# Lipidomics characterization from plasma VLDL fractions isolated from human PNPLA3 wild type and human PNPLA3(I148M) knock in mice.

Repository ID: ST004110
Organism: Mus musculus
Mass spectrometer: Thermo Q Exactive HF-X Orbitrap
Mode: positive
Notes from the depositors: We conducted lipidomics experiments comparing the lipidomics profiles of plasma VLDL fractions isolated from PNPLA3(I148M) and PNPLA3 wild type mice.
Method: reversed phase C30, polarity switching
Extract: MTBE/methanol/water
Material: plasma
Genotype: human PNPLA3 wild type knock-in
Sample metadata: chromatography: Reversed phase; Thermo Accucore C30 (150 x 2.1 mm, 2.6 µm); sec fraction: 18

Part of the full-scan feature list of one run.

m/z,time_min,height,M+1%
253.1770,25.42,1.1e6,-
255.1563,25.42,1.1e6,-
246.1013,25.42,9.7e5,23
265.2134,25.42,9.4e5,-
211.0927,25.42,7.4e5,-
283.1874,25.42,7.0e5,-
230.1238,25.43,1.5e6,-
295.1875,25.43,1.2e6,-
261.0657,25.43,9.5e5,-
224.1507,25.43,9.1e5,-
213.1709,25.43,8.6e5,-
269.2334,25.43,5.9e5,-
398.3026,25.43,5.5e5,-
280.0965,25.43,5.4e5,-
243.1564,25.45,2.0e6,6
225.1460,25.45,9.6e5,-
319.2238,25.45,5.7e5,-
235.1917,25.45,5.3e5,-
255.2178,25.46,3.1e6,13
362.1508,25.46,7.2e5,25
281.2334,25.46,6.2e5,-
311.2186,25.46,5.4e5,-
239.1866,25.48,1.2e7,13
215.1616,25.48,8.0e5,-
235.1302,25.49,2.0e6,13
297.2032,25.49,1.7e6,17
333.2394,25.49,1.3e6,-
203.1504,25.49,1.1e6,-
271.1875,25.49,9.2e5,-
267.1927,25.52,1.8e6,-
221.1761,25.52,8.8e5,-
573.9005,25.53,1.2e6,-
265.2386,25.53,1.1e6,-
379.0136,25.53,8.6e5,-
335.2552,25.53,7.2e5,19
241.2022,25.55,4.7e6,-
225.1710,25.56,6.6e7,12
226.1678,25.56,1.1e6,-
249.1459,25.56,6.3e5,-
257.1720,25.59,1.1e6,10
242.2056,25.59,6.3e5,-
227.1865,25.61,1.7e6,11
245.1720,25.62,2.9e6,-
227.0702,25.62,2.1e6,-
251.2230,25.62,1.0e6,16
227.1613,25.65,1.2e6,12
211.1166,25.68,6.7e6,8
218.0714,25.74,6.7e5,11
208.0395,25.80,1.4e6,-
245.0543,25.80,7.6e5,-
223.0700,26.00,9.8e5,-
242.0348,26.85,7.2e5,6
242.0348,28.40,7.8e5,-
701.6194,28.42,9.3e5,48
352.3209,28.42,7.7e5,23
282.2791,28.42,6.1e5,-
